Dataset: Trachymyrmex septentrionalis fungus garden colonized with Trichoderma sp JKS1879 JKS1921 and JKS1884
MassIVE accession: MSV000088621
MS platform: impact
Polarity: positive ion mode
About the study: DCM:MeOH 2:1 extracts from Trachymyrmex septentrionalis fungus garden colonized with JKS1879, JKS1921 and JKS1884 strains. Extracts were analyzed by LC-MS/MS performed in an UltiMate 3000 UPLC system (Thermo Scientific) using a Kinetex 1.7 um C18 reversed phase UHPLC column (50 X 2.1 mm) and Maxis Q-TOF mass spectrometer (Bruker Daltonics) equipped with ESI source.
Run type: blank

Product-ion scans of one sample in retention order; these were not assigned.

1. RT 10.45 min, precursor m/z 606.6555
201.0917 [32], 267.2728 [127], 282.3267 [34], 284.2904 [62], 296.3321 [129], 323.3258 [67], 352.3940 [51], 356.3878 [48], 604.6626 [69], 606.6568 [999]

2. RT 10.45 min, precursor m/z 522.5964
268.3047 [36], 270.2926 [38], 270.3127 [52], 282.3098 [36], 296.3284 [76], 352.3552 [101], 506.5586 [30], 520.4824 [43], 520.5803 [56], 522.5941 [999]

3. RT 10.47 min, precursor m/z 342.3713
184.2103 [105], 240.2704 [47], 254.2820 [522], 255.2863 [80], 272.2930 [171], 273.2955 [65], 274.1756 [46], 310.3412 [57], 311.3454 [51], 340.3908 [999]

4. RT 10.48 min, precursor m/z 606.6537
267.2639 [80], 284.3230 [37], 296.3290 [160], 323.3289 [96], 326.3807 [36], 352.3930 [146], 590.6251 [37], 604.6359 [57], 604.6767 [80], 606.6533 [999]

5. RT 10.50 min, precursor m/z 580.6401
267.2677 [154], 268.3032 [143], 282.2767 [446], 296.3279 [131], 299.3073 [126], 300.3266 [263], 324.3576 [149], 578.6281 [761], 578.6470 [801], 580.6337 [999]

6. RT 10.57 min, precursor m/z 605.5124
284.2910 [153], 284.3391 [67], 296.3340 [204], 298.3074 [78], 323.3349 [93], 327.3801 [67], 328.3694 [75], 352.3897 [148], 603.4207 [63], 605.5076 [999]

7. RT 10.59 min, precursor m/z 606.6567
97.1054 [52], 267.2726 [100], 284.3253 [47], 296.3236 [49], 323.3194 [77], 328.3618 [91], 338.3716 [47], 352.3899 [56], 604.6752 [50], 606.6586 [999]

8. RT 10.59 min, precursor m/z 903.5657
492.2533 [357], 519.2307 [327], 520.2465 [999], 521.2437 [438], 548.2816 [239], 606.2785 [800], 607.2935 [434], 635.2883 [259], 886.5660 [265], 903.5711 [901]

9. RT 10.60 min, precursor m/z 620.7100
393.9655 [68], 413.9720 [95], 455.9829 [132], 476.0039 [100], 477.9817 [113], 540.0062 [422], 553.4546 [83], 558.0126 [56], 618.6881 [148], 620.7065 [999]

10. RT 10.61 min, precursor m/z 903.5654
460.2222 [245], 492.2508 [292], 519.2338 [257], 520.2477 [999], 521.2441 [288], 548.2764 [171], 606.2804 [839], 607.2897 [364], 635.2869 [188], 903.5671 [685]

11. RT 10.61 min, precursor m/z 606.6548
267.2645 [127], 296.3309 [84], 323.3265 [70], 324.3336 [38], 340.3916 [46], 352.4103 [37], 354.3841 [41], 604.6415 [37], 604.6832 [62], 606.6556 [999]

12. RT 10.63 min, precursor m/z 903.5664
460.2247 [241], 492.2510 [298], 519.2418 [451], 520.2471 [941], 521.2501 [413], 606.2871 [999], 607.2904 [290], 635.2789 [213], 886.5712 [312], 903.5704 [806]

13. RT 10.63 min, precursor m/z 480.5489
107.0880 [35], 228.2647 [46], 257.2989 [24], 282.2879 [25], 282.3137 [48], 284.3413 [38], 300.3262 [48], 356.3861 [128], 357.3924 [32], 480.5470 [999]

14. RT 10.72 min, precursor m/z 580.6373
267.2674 [175], 268.3013 [142], 282.2763 [138], 283.2878 [90], 296.3266 [137], 300.3233 [178], 301.3220 [102], 324.3596 [107], 578.6534 [799], 580.6358 [999]

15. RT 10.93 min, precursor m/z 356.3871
254.2806 [14], 282.3144 [107], 283.3196 [26], 300.3253 [885], 301.2550 [11], 301.3291 [194], 302.3300 [20], 310.3486 [22], 354.4075 [999]

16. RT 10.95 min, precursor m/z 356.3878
97.1052 [16], 114.1301 [12], 282.3173 [79], 283.3190 [27], 300.3256 [896], 301.3291 [170], 302.3332 [18], 310.3436 [21], 311.3490 [15], 354.4080 [999]

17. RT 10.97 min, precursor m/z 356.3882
282.3169 [83], 283.3180 [27], 300.3258 [886], 301.3302 [148], 302.3286 [14], 310.3511 [22], 354.4090 [999]

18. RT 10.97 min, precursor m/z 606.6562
282.3101 [53], 284.2929 [190], 284.3311 [52], 296.3330 [192], 298.3142 [47], 323.3301 [119], 324.3339 [73], 352.3969 [129], 604.6482 [96], 606.6557 [999]

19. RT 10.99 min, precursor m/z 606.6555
267.2683 [46], 270.3109 [32], 284.2945 [87], 284.3292 [51], 285.2986 [51], 296.3280 [97], 323.3299 [64], 352.3924 [88], 370.3685 [34], 606.6541 [999]

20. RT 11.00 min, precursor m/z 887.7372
502.3630 [75], 573.3829 [92], 575.2574 [80], 613.4799 [90], 631.4808 [82], 757.5927 [999], 758.6099 [308], 759.5994 [100], 885.5244 [95], 887.7404 [208]

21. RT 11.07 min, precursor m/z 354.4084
147.0834 [9], 212.2442 [18], 244.2404 [7], 268.3010 [13], 282.3144 [9], 286.3139 [12], 300.3249 [133], 310.3477 [26], 311.3412 [7], 354.4077 [999]

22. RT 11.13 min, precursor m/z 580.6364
268.2972 [113], 282.3105 [119], 296.3299 [267], 300.3215 [227], 324.3634 [176], 338.3882 [154], 562.6220 [126], 578.6228 [779], 578.6552 [999], 580.6359 [908]

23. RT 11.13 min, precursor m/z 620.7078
299.3060 [51], 351.9613 [97], 393.9683 [98], 455.9841 [112], 458.0003 [62], 477.9954 [219], 540.0054 [313], 558.0175 [119], 618.6788 [53], 620.7034 [999]

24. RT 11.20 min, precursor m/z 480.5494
161.1081 [23], 200.2356 [21], 228.2698 [55], 256.3001 [75], 284.3350 [23], 352.3535 [38], 356.3922 [101], 357.3926 [32], 367.2013 [20], 480.5464 [999]

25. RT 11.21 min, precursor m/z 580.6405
296.2888 [109], 296.3275 [177], 300.3316 [82], 324.3621 [175], 338.3872 [95], 352.3980 [192], 492.5356 [100], 562.6185 [89], 578.6508 [999], 580.6367 [816]

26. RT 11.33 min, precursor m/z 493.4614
109.1052 [38], 128.0718 [34], 140.1458 [37], 191.0054 [33], 282.3180 [159], 300.3257 [999], 301.3347 [72], 334.2522 [35], 381.8020 [42], 493.4548 [73]

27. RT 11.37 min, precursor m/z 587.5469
345.3904 [12], 585.5847 [15], 585.6439 [14], 587.5457 [999]

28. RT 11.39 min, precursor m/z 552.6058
267.2706 [100], 296.3304 [771], 297.3346 [208], 298.3283 [64], 300.3257 [89], 356.3882 [258], 357.3924 [60], 534.5954 [121], 550.6198 [596], 552.6047 [999]

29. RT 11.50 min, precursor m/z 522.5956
239.2426 [51], 268.2972 [65], 270.3116 [56], 282.3181 [42], 328.3337 [36], 328.3573 [36], 329.3609 [36], 339.3713 [39], 506.5721 [39], 522.5935 [999]

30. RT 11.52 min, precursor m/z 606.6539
96.0923 [44], 267.2676 [64], 296.3297 [180], 323.3372 [51], 340.3847 [45], 352.3917 [76], 590.6551 [53], 604.6318 [49], 604.6700 [62], 606.6512 [999]
